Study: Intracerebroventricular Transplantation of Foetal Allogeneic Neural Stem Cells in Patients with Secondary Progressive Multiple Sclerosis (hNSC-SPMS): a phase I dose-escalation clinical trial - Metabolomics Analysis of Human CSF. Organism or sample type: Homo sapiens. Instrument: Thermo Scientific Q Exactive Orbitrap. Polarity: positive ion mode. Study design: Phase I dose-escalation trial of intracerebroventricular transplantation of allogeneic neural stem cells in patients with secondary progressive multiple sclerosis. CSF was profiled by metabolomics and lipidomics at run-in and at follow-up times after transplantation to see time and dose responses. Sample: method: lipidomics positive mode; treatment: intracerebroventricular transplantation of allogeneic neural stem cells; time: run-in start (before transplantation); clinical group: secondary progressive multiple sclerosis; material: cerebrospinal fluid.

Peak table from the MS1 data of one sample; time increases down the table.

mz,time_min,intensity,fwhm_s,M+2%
340.3577,2.84,3.0e4,10,-
157.0973,2.84,1.3e4,14,-
447.3471,2.86,1.6e5,10,-
505.4003,2.86,3.7e4,10,-
469.3290,2.86,2.5e4,8,-
424.3637,2.86,1.5e4,10,-
425.3628,2.89,2.0e4,7,-
685.1851,2.91,3.6e4,7,-
461.3622,2.91,2.0e4,7,-
185.1287,2.91,1.7e4,48,-
721.5069,2.93,1.9e5,7,16
750.5586,2.93,6.9e4,5,-
167.0486,2.93,2.7e4,50,-
597.1352,2.93,2.7e4,5,-
707.1693,2.93,2.7e4,5,-
655.1952,2.93,2.3e4,5,-
563.0752,2.93,2.2e4,5,-
665.4609,2.93,2.1e4,5,-
512.5041,2.95,3.9e4,7,-
764.5743,2.95,2.7e4,8,-
206.0276,2.95,1.9e4,38,-
519.3439,2.95,1.7e4,36,-
155.1180,2.95,1.4e4,27,-
203.0960,2.95,1.3e4,10,-
186.1490,2.95,1.3e4,8,-
344.1044,2.95,1.3e4,10,-
260.0808,2.97,2.3e4,55,-
183.0118,2.97,2.0e4,40,-
496.4207,2.97,1.6e4,22,-
404.9930,2.97,1.4e4,25,-
223.1211,2.99,4.5e4,42,-
228.0829,2.99,2.0e4,25,-
227.1061,2.99,1.9e4,40,-
242.1238,2.99,1.7e4,20,-
363.0991,2.99,1.7e4,25,-
285.2425,2.99,1.6e4,83,-
227.0563,2.99,1.4e4,13,-
225.0089,2.99,1.4e4,8,-
342.0714,3.02,5.8e4,35,-
195.0542,3.02,3.8e4,52,-
394.3463,3.02,3.8e4,9,-
325.0233,3.02,2.9e4,53,-
166.0516,3.02,2.1e4,36,-
477.1466,3.02,1.3e4,9,-
179.0766,3.04,7.1e4,48,-
218.1066,3.04,6.5e4,48,-
142.0350,3.04,6.3e4,53,-
263.1343,3.04,5.7e4,46,-
241.0360,3.04,4.7e4,61,-
303.1140,3.04,3.7e4,27,-
261.1551,3.04,3.4e4,50,-
322.9902,3.04,3.3e4,39,-
277.0083,3.04,2.5e4,35,-
198.9892,3.04,2.4e4,50,-
197.1287,3.04,1.5e4,21,-
345.1248,3.06,2.3e5,36,-
260.1171,3.06,2.2e5,53,-
204.1139,3.06,1.3e5,44,-
241.0859,3.06,8.6e4,77,-
265.1682,3.06,7.9e4,44,-
367.0704,3.06,5.5e4,56,-
760.5851,3.06,5.1e4,7,-
383.0474,3.06,3.1e4,56,-
163.0636,3.06,2.5e4,56,-
319.0918,3.06,2.4e4,33,-
158.9726,3.06,2.3e4,57,-
285.0666,3.06,2.3e4,38,-
200.0232,3.06,1.8e4,22,-
280.1514,3.06,1.7e4,17,-
474.2681,3.06,1.7e4,30,-
326.0938,3.08,8.6e4,35,28
140.9858,3.08,2.7e4,65,-
219.1270,3.08,2.3e4,31,-
237.0647,3.08,1.9e4,38,-
153.1024,3.08,1.8e4,39,-
338.9681,3.08,1.5e4,14,-
158.0127,3.10,8.8e4,61,-
201.0974,3.10,4.4e4,42,-
199.0757,3.10,2.7e4,42,-
341.0015,3.10,1.9e4,34,-
187.0830,3.10,1.5e4,14,-
197.0790,3.10,1.4e4,12,-
156.0333,3.10,1.3e4,8,-
203.0880,3.12,1.3e5,46,-
303.0778,3.12,9.3e4,38,31
347.1216,3.12,5.6e4,38,-
284.0467,3.12,3.0e4,36,-
139.9880,3.12,3.0e4,59,-
217.1113,3.12,2.3e4,43,-
186.0858,3.12,1.8e4,38,-
161.0659,3.15,1.8e5,102,-
361.1023,3.15,1.2e5,38,-
199.0014,3.15,7.4e4,68,-
184.0570,3.15,4.0e4,44,-
258.9978,3.15,2.9e4,38,-
300.0244,3.15,2.6e4,33,-
244.0607,3.15,2.4e4,39,-
282.0137,3.15,2.0e4,27,-
206.1138,3.15,1.5e4,22,-
432.0871,3.15,1.3e4,10,-
319.0555,3.17,7.7e4,42,-
301.0450,3.17,6.1e4,34,-
247.1140,3.17,3.9e4,40,-
176.9832,3.17,3.5e4,53,-
261.1204,3.17,2.7e4,51,-
303.0526,3.17,2.6e4,35,-
568.5666,3.17,2.3e4,5,-
610.1846,3.17,1.7e4,12,-
348.0989,3.17,1.7e4,22,-
361.0776,3.17,1.6e4,20,-
217.0751,3.17,1.5e4,17,-
337.0752,3.17,1.5e4,10,-
141.9835,3.17,1.4e4,17,-
721.5071,3.19,2.1e5,9,13
177.0436,3.19,1.8e5,47,-
346.1262,3.19,7.7e4,36,-
680.4808,3.19,5.3e4,8,-
764.5742,3.19,4.6e4,9,-
200.9968,3.19,2.9e4,55,-
200.0960,3.19,2.5e4,48,-
202.1290,3.19,2.2e4,35,-
368.0717,3.19,1.7e4,23,-
218.0702,3.21,1.0e5,59,-
219.0302,3.21,9.3e4,53,-
750.5587,3.21,8.7e4,10,-
237.1011,3.21,6.6e4,53,-
222.1243,3.21,3.2e4,52,-
221.0447,3.21,2.5e4,39,-
241.1229,3.21,2.4e4,47,-
240.9867,3.21,2.3e4,34,-
205.1172,3.21,2.2e4,47,-
279.1844,3.21,2.0e4,44,-
201.1085,3.21,1.9e4,43,-
205.1106,3.23,1.7e5,44,-
279.1481,3.23,1.3e5,47,-
550.6290,3.23,1.2e5,10,-
512.5043,3.23,6.3e4,8,-
237.1375,3.23,5.0e4,50,-
158.0490,3.23,4.2e4,48,-
260.1536,3.23,3.3e4,51,-
239.1260,3.23,3.0e4,44,-
161.0408,3.23,2.8e4,44,-
224.0980,3.23,2.2e4,34,-
279.1120,3.23,2.1e4,40,-
187.0565,3.23,1.9e4,29,-
258.1382,3.23,1.8e4,35,-
320.0575,3.23,1.6e4,18,-
175.9855,3.23,1.5e4,34,-
490.3165,3.23,1.5e4,12,-
445.2338,3.23,1.3e4,13,-
204.0902,3.26,5.2e4,52,-
216.0909,3.26,3.0e4,50,-
221.1600,3.26,2.1e4,36,-
266.1450,3.26,1.9e4,38,-
263.1454,3.28,6.9e4,47,-
345.0997,3.28,5.8e4,40,-
183.0617,3.28,5.2e4,53,-
160.0456,3.28,4.4e4,51,-
551.5039,3.28,3.8e4,8,-
205.0859,3.28,3.6e4,137,-
321.0802,3.28,2.4e4,33,-
203.0341,3.28,2.2e4,42,-
317.0224,3.28,1.9e4,29,-
377.0798,3.28,1.8e4,25,-
540.5357,3.30,8.4e4,7,-
175.0643,3.30,7.1e4,47,-
235.1219,3.30,5.1e4,48,-
460.1891,3.30,3.1e4,47,-
205.0672,3.30,2.6e4,44,-
362.1044,3.30,2.5e4,35,-
200.0345,3.30,2.0e4,36,-
277.1689,3.30,1.8e4,51,-
279.1230,3.30,1.7e4,34,-
177.0800,3.32,4.8e4,47,-
203.0933,3.32,2.9e4,16,-
337.0576,3.32,1.8e4,8,-
496.3405,3.32,1.6e4,22,-
259.0968,3.32,1.5e4,18,-
739.5940,3.34,1.7e4,13,-
579.5351,3.36,6.9e4,8,-
614.5721,3.36,4.6e4,8,-
353.2670,3.36,1.5e4,13,-
423.2142,3.39,8.7e4,96,-
568.5665,3.39,5.1e4,7,-
297.2427,3.39,1.6e4,10,-
656.5823,3.41,3.9e4,7,-
475.1645,3.41,3.6e4,42,-
738.5912,3.41,3.1e4,17,-
457.1537,3.41,1.9e4,30,-
744.2639,3.41,1.6e4,12,-
607.5660,3.43,6.3e4,7,-
642.6033,3.43,6.1e4,5,-
199.0392,3.43,3.8e4,51,-
341.3053,3.43,3.8e4,26,-
382.1707,3.43,3.7e4,57,-
239.0757,3.43,2.7e4,35,-
179.0478,3.43,1.8e4,47,-
647.4588,3.45,7.4e4,8,-
1054.2970,3.45,4.9e4,7,98
219.0655,3.45,4.2e4,44,-
601.4871,3.45,3.2e4,31,-
751.5620,3.45,2.6e4,9,-
266.1199,3.45,1.6e4,27,-
684.6136,3.47,3.3e4,7,-
710.9619,3.47,1.9e4,43,-
260.9280,3.47,1.7e4,40,-
202.0675,3.47,1.5e4,63,-
1128.3163,3.49,6.1e4,7,91
363.1567,3.49,4.1e4,69,-
1171.3423,3.49,3.1e4,10,-
263.0917,3.49,2.5e4,44,-
265.1434,3.49,1.8e4,99,-
1202.3353,3.52,5.4e4,7,97
471.2145,3.52,3.7e4,64,-
712.6446,3.52,3.2e4,5,-
685.6358,3.52,3.0e4,18,-
665.5691,3.52,2.1e4,10,-
660.6141,3.54,1.2e5,17,-
727.6816,3.54,8.1e4,20,-
1277.3540,3.54,4.9e4,5,-
381.2977,3.54,1.7e4,46,-
729.6852,3.54,1.4e4,7,-
493.1008,3.54,1.4e4,14,-
740.6761,3.56,3.2e4,5,-
203.0627,3.56,2.8e4,48,-
1351.3753,3.56,2.5e4,9,-
279.2320,3.56,1.6e4,5,-
809.6667,3.56,1.5e4,8,-
453.2249,3.58,2.5e4,51,-
699.6499,3.58,2.5e4,17,-
754.6915,3.58,2.2e4,10,-
457.1365,3.58,1.7e4,37,-
764.1783,3.58,1.5e4,25,-
171.1128,3.58,1.4e4,44,-
156.1020,3.58,1.2e4,23,-
284.9725,3.60,1.7e5,99,-
441.2250,3.60,1.7e5,65,-
300.9464,3.60,8.5e4,35,-
448.9786,3.60,7.9e4,61,-
530.9820,3.60,7.8e4,99,-
464.9527,3.60,6.2e4,40,-
515.0080,3.60,6.1e4,68,-
768.7071,3.60,6.0e4,7,-
433.0048,3.60,5.8e4,112,-
612.9848,3.60,4.2e4,40,-
728.6841,3.60,4.2e4,18,-
674.6298,3.60,3.6e4,20,-
597.0110,3.60,3.2e4,43,-
562.9295,3.60,3.2e4,40,-
628.9588,3.60,3.1e4,46,-
694.9876,3.60,2.5e4,69,-
531.2723,3.60,2.5e4,72,-
559.4940,3.60,2.4e4,59,-
657.6045,3.60,2.3e4,8,-
382.9494,3.60,2.1e4,44,-
156.0422,3.60,1.8e4,21,-
178.0501,3.60,1.7e4,21,-
351.0015,3.60,1.7e4,46,-
220.1697,3.60,1.5e4,70,-
381.1673,3.62,1.6e5,81,-
769.6738,3.62,1.3e5,16,24
489.2251,3.62,9.3e4,85,-
546.9558,3.62,6.2e4,48,-
782.7229,3.62,5.2e4,7,-
804.7109,3.62,4.5e4,14,41
218.9434,3.62,3.4e4,40,-
136.9402,3.62,2.7e4,47,-
316.9204,3.62,2.6e4,38,-
424.2175,3.62,2.2e4,64,-
634.4528,3.62,1.2e4,16,-
796.7386,3.65,9.1e4,7,-
483.2721,3.65,7.3e4,108,-
822.7539,3.65,3.7e4,9,-
964.7389,3.65,3.1e4,12,-
161.0961,3.65,2.8e4,96,-
810.7542,3.67,5.5e4,8,-
462.2936,3.67,3.8e4,85,-
848.7690,3.67,2.0e4,5,-
900.8008,3.67,1.5e4,9,-
186.1489,3.67,1.3e4,33,-
171.1380,3.67,1.2e4,10,-
824.7697,3.69,9.6e4,5,-
902.8161,3.69,4.5e4,7,-
876.8008,3.69,4.2e4,5,-
850.7842,3.69,4.2e4,7,-
838.7854,3.69,3.3e4,9,-
156.1578,3.69,2.5e4,96,-
551.5037,3.69,1.8e4,12,-
679.0137,3.69,1.7e4,31,-
517.4466,3.69,1.4e4,14,-
968.7694,3.71,4.8e4,8,-
480.9267,3.71,2.9e4,52,-
441.1897,3.71,2.2e4,42,-
288.2533,3.71,1.8e4,72,-
878.8143,3.71,1.7e4,8,-
202.1802,3.71,1.7e4,42,-
257.2668,3.73,1.7e5,91,-
852.8008,3.73,4.2e4,9,-
310.3105,3.75,7.0e4,99,-
321.3154,3.75,5.1e4,89,-
442.2284,3.75,4.9e4,69,-
880.8317,3.75,2.9e4,9,-
721.4136,3.75,1.8e4,68,-
726.9354,3.75,1.1e4,10,-
937.8611,3.78,9.3e4,17,37
972.8989,3.78,6.2e4,17,47
401.2322,3.78,2.4e4,76,-
261.1486,3.78,2.4e4,95,-
734.3896,3.78,2.1e4,69,-
323.1642,3.78,1.3e4,17,-
240.2323,3.78,1.2e4,17,-
366.9756,3.80,2.9e4,63,-
526.2818,3.80,2.7e4,78,-
449.2735,3.80,2.2e4,77,-
1116.9962,3.80,2.0e4,14,-
258.2703,3.80,1.5e4,51,-
197.1285,3.80,1.2e4,9,-
374.2326,3.80,1.1e4,26,-
202.9694,3.82,4.9e4,99,-
311.3138,3.82,1.8e4,57,-
454.2351,3.82,1.0e4,13,-
341.1749,3.84,7.2e4,94,-
227.0833,3.84,2.1e4,74,-
1081.9580,3.84,1.6e4,10,-
185.1285,3.84,9.4e3,14,-
419.2069,3.86,1.8e4,70,-
244.1907,3.86,1.4e4,42,-
430.2437,3.86,1.3e4,31,-
401.1595,3.86,1.2e4,18,-
270.0019,3.86,1.1e4,8,-
523.1879,3.86,1.1e4,9,-
1286.1862,3.89,1.3e4,20,-
512.5038,3.89,1.3e4,13,-
716.3793,3.89,1.2e4,23,-
448.2695,3.91,6.8e4,83,-
473.2898,3.91,2.4e4,73,-
396.1752,3.91,1.1e4,18,-
420.2465,3.93,9.3e4,86,-
412.1885,3.93,4.0e4,74,-
1132.0131,3.93,1.3e4,7,-
614.4839,3.93,1.2e4,20,-
241.1733,3.95,1.5e4,55,-
144.1383,3.95,1.2e4,13,-
322.3188,3.97,1.3e4,34,-
300.1675,3.99,1.5e4,63,-
1285.1833,3.99,1.2e4,18,-
776.9902,3.99,1.2e4,13,-
461.2899,4.02,1.2e5,96,-
193.0065,4.02,1.2e4,13,-
131.1625,4.02,1.1e4,30,-
171.1379,4.02,9.9e3,8,-
210.1206,4.04,1.9e5,90,-
316.3212,4.04,2.9e4,68,-
342.1783,4.04,1.8e4,72,-
144.1020,4.04,1.1e4,17,-
660.3531,4.06,5.1e4,85,-
523.0967,4.06,1.0e4,13,-
431.2431,4.08,9.7e4,83,-
205.0038,4.08,4.8e4,83,-
647.4591,4.08,1.2e4,18,-
146.1176,4.08,8.7e3,16,-
174.1490,4.15,1.2e4,21,-
181.1699,4.15,9.2e3,14,-
470.0905,4.17,1.2e4,14,-
394.1797,4.19,4.0e4,82,-
527.1862,4.19,1.6e4,47,-
414.1855,4.19,1.3e4,35,-
432.2468,4.23,2.4e4,77,-
340.3578,4.23,1.5e4,46,-
540.5354,4.23,1.3e4,13,-
453.1166,4.23,1.3e4,16,-
379.2022,4.23,1.2e4,27,-
776.2316,4.25,1.3e4,9,-
323.1645,4.25,1.0e4,9,-
490.3165,4.28,2.6e4,85,-
201.0720,4.28,2.5e4,47,-
450.2490,4.28,2.3e4,76,-
383.2218,4.28,2.1e4,77,-
284.1857,4.28,1.5e4,68,-
358.0664,4.28,1.4e4,21,-
436.2336,4.30,1.2e5,85,-
467.2624,4.30,1.1e5,91,-
478.2808,4.30,5.0e4,87,-
720.4102,4.30,3.4e4,77,-
238.1054,4.30,2.7e4,40,-
478.1919,4.30,2.2e4,66,-
463.1628,4.30,2.0e4,38,-
457.1991,4.30,2.0e4,65,-
158.1541,4.30,1.8e4,70,-
512.4160,4.30,1.8e4,72,-
303.0525,4.30,1.5e4,23,-
161.0408,4.30,1.4e4,10,-
198.2047,4.32,8.7e4,96,-
378.1996,4.32,7.6e4,93,-
378.2179,4.32,5.8e4,85,-
173.0962,4.32,4.0e4,93,-
438.2758,4.32,3.3e4,82,-
417.1320,4.32,3.1e4,56,-
413.2324,4.32,2.8e4,83,-
257.1683,4.32,2.6e4,130,-
